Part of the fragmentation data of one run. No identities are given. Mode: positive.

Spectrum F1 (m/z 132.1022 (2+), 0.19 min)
{132.1026, 49}; {86.0972, 1000}; {69.0707, 56}

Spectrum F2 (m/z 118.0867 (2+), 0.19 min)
{118.0866, 85}; {101.0606, 72}; {100.0764, 42}; {72.0816, 1000}; {55.0552, 164}

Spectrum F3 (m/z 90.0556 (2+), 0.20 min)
{90.0557, 46}; {72.0816, 1000}; {70.0661, 63}

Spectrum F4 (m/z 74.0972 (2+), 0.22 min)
{94.9653, 7}; {94.7492, 6}; {86.3625, 9}; {86.3473, 6}; {86.3359, 8}; {86.3302, 10}; {82.6441, 7}; {82.6118, 6}; {82.5379, 7}; {82.4807, 6}; {79.1259, 6}; {79.1200, 6}; {79.0895, 9}; {79.0845, 6}; {78.9903, 7}; {78.9572, 9}; {78.9370, 7}; {75.6667, 8}; {74.0972, 1000}; {72.5485, 7}; {70.6955, 8}; {66.8707, 6}; {59.4858, 6}; {57.0344, 57}; {56.0504, 140}; {54.1262, 7}

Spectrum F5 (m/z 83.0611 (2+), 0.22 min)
{104.2063, 28}; {99.1932, 31}; {96.2143, 28}; {94.5252, 32}; {90.1779, 30}; {86.1655, 47}; {86.1311, 35}; {86.0119, 36}; {85.9922, 28}; {83.0611, 1000}; {78.8492, 28}; {78.8324, 37}; {78.8107, 37}; {78.8023, 46}; {78.7969, 52}; {77.9355, 35}; {77.8318, 25}; {75.4791, 32}; {70.6900, 28}; {69.4183, 25}; {55.0551, 26}; {52.8025, 24}

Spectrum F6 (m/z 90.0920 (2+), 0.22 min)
{90.0919, 580}; {72.0816, 1000}; {70.0658, 69}

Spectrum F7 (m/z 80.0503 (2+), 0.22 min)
{80.0503, 1000}; {53.0396, 14}

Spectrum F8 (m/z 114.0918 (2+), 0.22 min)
{131.6299, 7}; {116.4927, 8}; {114.0918, 1000}; {107.8813, 11}; {99.8701, 10}; {97.0654, 9}; {96.2262, 10}; {96.0814, 62}; {82.9249, 7}; {82.4919, 7}; {79.2583, 8}; {79.0550, 61}; {72.0815, 8}; {69.0707, 59}; {55.7644, 7}; {55.0552, 13}

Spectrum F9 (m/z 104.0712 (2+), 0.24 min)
{121.7869, 68}; {107.8783, 70}; {104.0711, 299}; {100.2162, 51}; {99.8370, 72}; {99.7997, 55}; {99.7635, 74}; {95.3448, 54}; {95.3376, 65}; {87.0447, 736}; {86.0607, 479}; {83.0285, 63}; {82.9411, 67}; {82.8890, 58}; {82.8426, 68}; {79.4741, 55}; {79.4678, 78}; {79.4448, 78}; {79.4391, 65}; {79.4335, 55}; {77.9429, 60}; {76.1241, 57}; {76.1085, 70}; {76.1011, 63}; {72.8056, 63}; {69.0342, 113}; {58.0660, 1000}; {54.8660, 49}

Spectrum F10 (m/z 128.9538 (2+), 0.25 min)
{145.9682, 22}; {136.5659, 22}; {132.5087, 23}; {128.9537, 1000}; {121.7772, 33}; {111.0558, 27}; {107.8730, 38}; {94.7434, 26}; {86.5207, 23}; {86.3044, 29}; {78.9781, 31}; {78.9690, 29}; {77.7632, 19}; {75.7283, 23}; {75.6446, 25}; {62.9824, 171}; {58.9311, 23}; {54.1226, 23}; {54.0926, 24}; {52.7552, 24}

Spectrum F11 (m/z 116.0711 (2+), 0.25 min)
{116.0709, 301}; {70.0659, 1000}

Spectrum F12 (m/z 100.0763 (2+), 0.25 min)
{107.8781, 14}; {100.0763, 1000}; {95.2531, 10}; {86.9557, 10}; {86.8398, 12}; {86.7945, 13}; {86.7666, 10}; {86.7392, 8}; {83.0861, 125}; {83.0237, 9}; {82.0658, 37}; {79.5285, 10}; {79.5010, 11}; {79.4802, 11}; {79.4539, 10}; {79.4290, 10}; {79.3905, 11}; {79.3834, 10}; {79.3670, 12}; {76.0277, 9}; {73.0624, 9}; {73.0423, 10}; {72.9915, 9}; {72.9719, 9}; {72.0814, 33}; {67.3141, 10}; {56.0504, 145}; {55.0551, 94}

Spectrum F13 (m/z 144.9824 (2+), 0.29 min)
{144.9827, 158}; {121.9665, 1000}; {107.8736, 39}; {103.9566, 39}; {100.3257, 38}; {100.0756, 33}; {91.0895, 34}; {83.1750, 34}; {79.5662, 32}; {73.1874, 35}; {62.9299, 488}

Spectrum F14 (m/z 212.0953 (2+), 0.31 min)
{212.0953, 1000}; {195.1244, 7}; {184.4741, 7}; {177.3845, 6}; {171.1136, 7}; {168.0688, 7}; {159.6209, 7}; {137.6904, 7}; {123.0115, 33}; {107.8757, 8}; {90.0920, 15}; {88.0764, 8}; {87.2733, 8}; {83.4078, 10}; {80.0214, 7}; {79.9894, 7}; {79.8988, 7}; {79.8506, 13}; {73.3429, 8}; {73.2974, 7}; {72.0816, 38}; {70.6822, 6}; {58.8938, 7}; {58.0660, 51}

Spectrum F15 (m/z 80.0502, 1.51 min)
{80.0502, 1000}; {53.0396, 14}

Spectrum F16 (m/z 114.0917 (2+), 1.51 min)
{131.6110, 14}; {114.0917, 1000}; {108.9831, 9}; {108.9573, 11}; {107.8735, 9}; {98.6669, 10}; {97.0651, 13}; {96.0813, 59}; {93.9200, 12}; {86.3626, 15}; {85.6717, 11}; {85.6351, 10}; {81.8062, 11}; {79.0551, 80}; {78.4712, 12}; {78.4075, 9}; {78.2931, 11}; {78.2837, 11}; {78.2772, 10}; {78.2146, 11}; {77.9432, 11}; {75.0054, 14}; {72.0351, 12}; {71.9052, 10}; {69.0707, 61}; {68.6144, 9}; {66.3553, 11}; {64.4144, 12}

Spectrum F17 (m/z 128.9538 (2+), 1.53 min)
{131.9673, 20}; {128.9536, 1000}; {109.2548, 14}; {96.2273, 17}; {94.4379, 15}; {94.2395, 19}; {90.0966, 14}; {85.8698, 16}; {85.8416, 23}; {82.2034, 16}; {82.1204, 21}; {82.0739, 23}; {82.0683, 15}; {78.7443, 15}; {78.6806, 14}; {78.6647, 15}; {78.5920, 19}; {78.5871, 16}; {78.5722, 18}; {78.5495, 16}; {78.5426, 24}; {77.7992, 13}; {75.2820, 20}; {62.9826, 225}; {61.9748, 15}; {61.1061, 14}; {58.9349, 17}; {55.7139, 14}

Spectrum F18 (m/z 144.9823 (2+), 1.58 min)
{144.9825, 107}; {121.9664, 1000}; {107.8712, 32}; {103.9555, 36}; {78.7100, 31}; {62.9299, 504}

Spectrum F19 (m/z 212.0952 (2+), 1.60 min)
{212.0952, 1000}; {168.0689, 7}; {123.0114, 42}; {90.0919, 29}; {88.0763, 8}; {85.9587, 6}; {85.9036, 7}; {82.1818, 5}; {82.1309, 5}; {82.1117, 8}; {78.5965, 6}; {78.5786, 9}; {75.3304, 6}; {72.1679, 5}; {72.0817, 50}; {70.6928, 6}; {59.0500, 6}; {58.0660, 59}

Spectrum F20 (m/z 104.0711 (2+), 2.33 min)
{107.8733, 322}; {104.0709, 1000}; {98.6886, 317}; {96.2207, 298}; {89.8241, 257}; {86.0607, 971}; {85.7798, 285}; {85.6847, 389}; {85.5439, 314}; {81.9190, 347}; {78.4189, 279}; {78.3696, 241}; {78.3437, 255}; {78.3171, 380}; {74.9763, 293}; {71.9131, 264}; {71.9088, 280}; {70.6931, 237}; {60.2338, 222}; {58.0661, 402}; {57.0344, 238}

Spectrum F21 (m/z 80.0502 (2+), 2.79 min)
{80.0502, 1000}; {53.0395, 13}

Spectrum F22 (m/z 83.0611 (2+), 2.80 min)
{103.4371, 108}; {103.3373, 126}; {98.2482, 158}; {93.9113, 136}; {93.7299, 142}; {86.3534, 116}; {85.4353, 125}; {83.0610, 1000}; {80.8570, 114}; {78.2227, 120}; {78.1720, 134}; {78.1442, 122}; {78.0500, 128}; {78.0273, 171}; {77.9391, 118}; {77.9341, 119}; {74.9777, 107}; {74.8872, 112}; {74.8474, 161}; {74.8176, 131}; {71.8366, 184}; {71.7915, 133}; {71.7616, 150}; {71.6651, 164}; {68.8690, 119}; {65.2202, 130}; {55.0551, 144}; {54.1218, 113}

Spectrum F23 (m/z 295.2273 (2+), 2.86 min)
{300.3196, 57}; {295.2270, 468}; {277.2159, 1000}; {277.1813, 70}; {259.2053, 81}; {249.2222, 58}; {241.1963, 61}; {179.1429, 320}; {161.1330, 64}; {151.1119, 123}; {135.1172, 128}; {133.1015, 75}; {121.1012, 88}; {109.1017, 60}; {107.0860, 98}; {105.0704, 77}; {99.0808, 124}; {95.0860, 146}; {95.0499, 60}; {93.0705, 146}; {91.0550, 102}; {81.0705, 190}; {79.0550, 147}; {71.0862, 89}; {69.0707, 90}; {67.0550, 191}; {55.0551, 115}; {55.0189, 66}

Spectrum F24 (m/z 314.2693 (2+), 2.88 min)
{297.2415, 327}; {296.2297, 138}; {279.2317, 1000}; {278.2194, 35}; {261.2208, 123}; {243.2110, 45}; {183.1405, 37}; {137.1328, 36}; {131.6947, 31}; {123.1169, 45}; {121.1019, 43}; {109.1022, 49}; {107.8803, 53}; {100.0764, 126}; {95.0865, 151}; {93.0708, 58}; {88.7141, 31}; {86.3643, 34}; {84.6952, 34}; {81.0704, 199}; {81.0053, 56}; {80.9998, 33}; {79.0550, 54}; {77.9425, 35}; {71.0866, 46}; {69.0707, 62}; {67.0551, 187}; {55.0553, 112}

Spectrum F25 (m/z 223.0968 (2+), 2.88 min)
{177.0547, 434}; {149.0234, 1000}; {121.0401, 50}; {121.0289, 144}; {95.0863, 48}; {93.0708, 49}; {65.0394, 79}

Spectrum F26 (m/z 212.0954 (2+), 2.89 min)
{216.9592, 10}; {212.0952, 1000}; {184.4824, 8}; {153.0769, 12}; {152.2433, 8}; {138.5675, 9}; {131.2328, 10}; {123.0113, 34}; {107.8821, 8}; {98.6611, 9}; {90.0920, 31}; {89.6976, 9}; {89.6696, 8}; {89.6626, 8}; {88.0761, 10}; {85.6948, 8}; {85.6887, 8}; {85.6622, 11}; {81.9243, 9}; {81.8942, 13}; {78.3746, 11}; {78.3698, 11}; {78.3289, 9}; {77.9440, 10}; {75.0729, 10}; {72.0815, 31}; {58.0661, 46}; {54.1286, 8}

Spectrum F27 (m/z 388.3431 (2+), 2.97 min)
{371.3679, 37}; {371.3163, 478}; {300.3156, 88}; {259.1903, 382}; {241.1807, 164}; {210.6918, 38}; {147.0653, 738}; {129.0548, 1000}; {111.0444, 368}; {106.0737, 89}; {105.0701, 159}; {101.0601, 288}; {85.2508, 37}; {83.0498, 102}; {81.6044, 31}; {78.0065, 31}; {71.0862, 175}; {59.0501, 31}; {57.0709, 169}; {55.0551, 267}

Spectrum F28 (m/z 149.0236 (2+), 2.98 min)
{153.1237, 10}; {149.0234, 1000}; {131.2818, 10}; {121.1012, 9}; {121.0399, 76}; {121.0286, 133}; {111.0443, 14}; {108.8432, 10}; {93.0703, 25}; {93.0342, 14}; {85.5123, 10}; {78.3074, 10}; {65.0394, 282}; {58.9350, 10}

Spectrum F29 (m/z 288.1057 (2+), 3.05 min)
{288.1051, 547}; {271.2265, 242}; {194.0635, 182}; {182.0636, 362}; {107.0495, 362}; {95.0860, 44}; {88.0222, 1000}; {72.9988, 83}; {72.0452, 870}

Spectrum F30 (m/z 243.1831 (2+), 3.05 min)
{345.2397, 81}; {302.1957, 248}; {300.3694, 48}; {243.1833, 1000}; {215.1536, 23}; {193.1387, 361}; {181.3440, 28}; {153.4926, 33}; {131.5937, 31}; {123.1167, 153}; {109.1016, 28}; {107.8743, 27}; {102.0918, 490}; {96.2208, 28}; {95.0862, 35}; {93.9087, 24}; {89.5935, 31}; {86.3589, 26}; {85.7382, 25}; {84.0815, 142}; {81.0706, 120}; {78.2879, 33}; {74.9987, 24}; {67.0551, 28}; {62.0610, 42}; {58.0660, 25}; {57.0707, 40}; {55.0553, 26}

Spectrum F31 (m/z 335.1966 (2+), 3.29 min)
{335.1956, 349}; {303.1330, 38}; {210.1126, 1000}; {136.0758, 411}; {126.0912, 36}; {55.0551, 68}

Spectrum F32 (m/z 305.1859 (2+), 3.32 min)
{305.1854, 386}; {245.1649, 112}; {180.1019, 1000}; {168.1015, 36}; {166.0864, 155}; {149.0961, 100}; {138.0915, 100}; {124.0758, 42}; {121.0889, 114}; {120.0811, 146}; {108.0812, 76}; {95.0861, 39}; {67.0551, 51}; {55.0550, 48}

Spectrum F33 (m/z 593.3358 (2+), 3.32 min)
{593.3334, 1000}; {469.2576, 74}; {468.2491, 132}; {344.1730, 555}; {343.1652, 191}; {303.1712, 18}; {301.1534, 29}; {285.1594, 19}; {283.1439, 23}; {270.1371, 20}; {269.1281, 101}; {239.1540, 22}; {225.1387, 90}; {224.1307, 42}; {212.1305, 38}; {211.1230, 203}; {210.1144, 35}; {197.1066, 35}; {196.0999, 19}; {180.1019, 44}; {136.0758, 85}; {120.0809, 28}

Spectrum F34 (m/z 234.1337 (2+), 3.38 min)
{234.1338, 351}; {216.1231, 161}; {202.1075, 176}; {198.1135, 54}; {184.0972, 82}; {130.0497, 65}; {124.0762, 31}; {104.0711, 1000}; {88.0400, 60}; {72.0449, 43}; {67.0550, 38}

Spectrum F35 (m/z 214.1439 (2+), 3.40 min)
{214.1430, 237}; {209.1810, 33}; {196.1333, 224}; {126.0915, 1000}; {89.0797, 238}; {88.0763, 414}; {83.0863, 204}; {70.0658, 67}; {55.0551, 277}

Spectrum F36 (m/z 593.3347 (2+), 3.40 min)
{593.3331, 1000}; {469.2570, 76}; {468.2493, 140}; {344.1730, 564}; {343.1651, 195}; {285.1585, 18}; {283.1443, 19}; {270.1358, 20}; {269.1283, 96}; {239.1544, 23}; {225.1383, 91}; {224.1305, 47}; {212.1307, 39}; {211.1230, 203}; {210.1143, 34}; {197.1073, 35}; {196.0988, 18}; {180.1020, 37}; {136.0757, 80}; {120.0811, 28}; {55.0551, 17}

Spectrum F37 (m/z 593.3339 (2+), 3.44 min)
{593.3332, 1000}; {469.2571, 85}; {468.2493, 142}; {344.1729, 623}; {343.1652, 219}; {283.1442, 27}; {270.1364, 23}; {269.1284, 116}; {239.1546, 28}; {225.1384, 103}; {224.1306, 52}; {212.1308, 50}; {211.1230, 230}; {210.1146, 41}; {197.1072, 46}; {196.0989, 26}; {180.1021, 45}; {136.0757, 93}; {120.0810, 26}; {108.0811, 21}; {55.0550, 24}

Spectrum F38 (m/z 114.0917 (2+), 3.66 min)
{114.0917, 1000}; {97.0653, 13}; {96.0813, 52}; {79.0550, 67}; {72.0815, 12}; {69.0707, 46}; {68.0502, 10}; {55.0551, 12}

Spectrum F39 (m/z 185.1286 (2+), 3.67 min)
{185.1289, 589}; {168.1018, 62}; {167.0537, 82}; {149.0430, 41}; {143.1184, 61}; {126.0916, 1000}; {125.1074, 100}; {98.0605, 110}; {83.0862, 162}; {55.0551, 205}

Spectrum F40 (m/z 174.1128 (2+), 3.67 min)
{174.1131, 53}; {156.1023, 424}; {132.1216, 66}; {132.1022, 144}; {131.3878, 40}; {131.3764, 34}; {128.1070, 230}; {120.9250, 37}; {118.0865, 39}; {115.0950, 124}; {114.0918, 67}; {107.8732, 47}; {90.0556, 1000}; {86.0971, 354}; {85.0655, 360}; {75.0895, 37}; {72.0815, 160}; {72.0451, 141}; {70.6922, 39}; {65.6224, 44}; {57.0707, 384}; {54.1250, 35}; {53.2365, 31}

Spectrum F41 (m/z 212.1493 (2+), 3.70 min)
{209.5287, 54}; {195.1228, 1000}; {177.1123, 64}; {168.0694, 139}; {151.0956, 43}; {133.0860, 414}; {123.0113, 265}; {98.4545, 44}; {96.2151, 43}; {90.0919, 243}; {89.0603, 634}; {88.0761, 62}; {81.7310, 44}; {78.3335, 46}; {78.3023, 59}; {78.2494, 50}; {72.0816, 315}; {59.0500, 43}; {58.0660, 405}

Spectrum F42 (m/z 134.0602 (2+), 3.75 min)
{134.0603, 1000}; {107.0498, 8}; {106.0656, 168}; {105.0340, 78}; {79.0550, 75}

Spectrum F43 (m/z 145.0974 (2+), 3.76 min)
{145.0969, 138}; {114.0551, 45}; {88.0764, 1000}; {70.0660, 131}

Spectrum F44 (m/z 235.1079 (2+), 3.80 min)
{235.1078, 364}; {217.0973, 105}; {191.0816, 52}; {147.0919, 39}; {118.0652, 38}; {86.0971, 1000}; {58.0660, 53}

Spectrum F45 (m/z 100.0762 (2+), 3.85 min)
{100.0762, 1000}; {93.8080, 6}; {89.4983, 6}; {85.5017, 5}; {85.4734, 8}; {83.0862, 17}; {82.0659, 32}; {81.7196, 7}; {78.2270, 6}; {78.2022, 13}; {72.0816, 54}; {71.8211, 6}; {71.0737, 6}; {70.0659, 31}; {64.4134, 5}; {56.0504, 122}; {55.0552, 20}

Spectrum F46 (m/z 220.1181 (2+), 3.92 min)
{185.0818, 50}; {161.0795, 75}; {128.0428, 61}; {127.0396, 40}; {111.0445, 1000}; {103.0395, 187}; {83.0499, 137}; {55.0553, 61}

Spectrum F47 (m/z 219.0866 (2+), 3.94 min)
{219.0858, 46}; {202.0859, 36}; {160.0758, 573}; {145.0496, 208}; {132.0811, 43}; {127.0392, 1000}; {117.0566, 51}; {115.0546, 49}

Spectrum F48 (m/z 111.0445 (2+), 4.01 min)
{121.0913, 34}; {111.0447, 439}; {98.6251, 39}; {96.2223, 33}; {89.7315, 34}; {86.3575, 44}; {85.6993, 33}; {85.6934, 52}; {85.6340, 36}; {85.6285, 33}; {85.6136, 32}; {83.0498, 1000}; {82.0423, 55}; {81.9275, 49}; {81.8799, 40}; {81.8363, 34}; {78.4309, 38}; {78.4254, 31}; {78.4048, 36}; {78.3597, 34}; {78.3480, 38}; {78.3434, 41}; {77.9400, 36}; {70.6915, 31}; {69.0344, 132}; {65.0392, 200}; {58.9319, 48}; {55.0551, 646}

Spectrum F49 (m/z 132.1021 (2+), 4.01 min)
{134.7725, 80}; {132.1023, 163}; {127.3927, 86}; {114.0916, 794}; {107.8773, 91}; {103.1894, 85}; {98.2645, 94}; {98.2114, 114}; {93.5931, 92}; {90.0920, 571}; {89.3313, 94}; {89.2924, 101}; {89.2854, 88}; {89.2495, 89}; {86.0972, 1000}; {85.3181, 102}; {85.3124, 87}; {85.2812, 107}; {85.2757, 120}; {81.5296, 121}; {78.0522, 82}; {78.0250, 128}; {74.7416, 89}; {73.0655, 298}; {72.0815, 895}; {72.0453, 124}; {71.6567, 91}; {55.0550, 245}

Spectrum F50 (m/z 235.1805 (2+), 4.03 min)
{235.1806, 439}; {217.0975, 47}; {86.0971, 1000}; {58.0660, 65}

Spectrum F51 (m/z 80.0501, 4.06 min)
{80.0502, 1000}; {53.0395, 17}

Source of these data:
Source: Homo sapiens
MS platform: Thermo Q Exactive HF hybrid Orbitrap
Clinical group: peanut allergic
Material: feces
Run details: allergic infant: Allergic 8 yrs; chromatography: HILIC; SeQuant ZIC-pHILIC (150 x 2.1 mm,5um)
Project: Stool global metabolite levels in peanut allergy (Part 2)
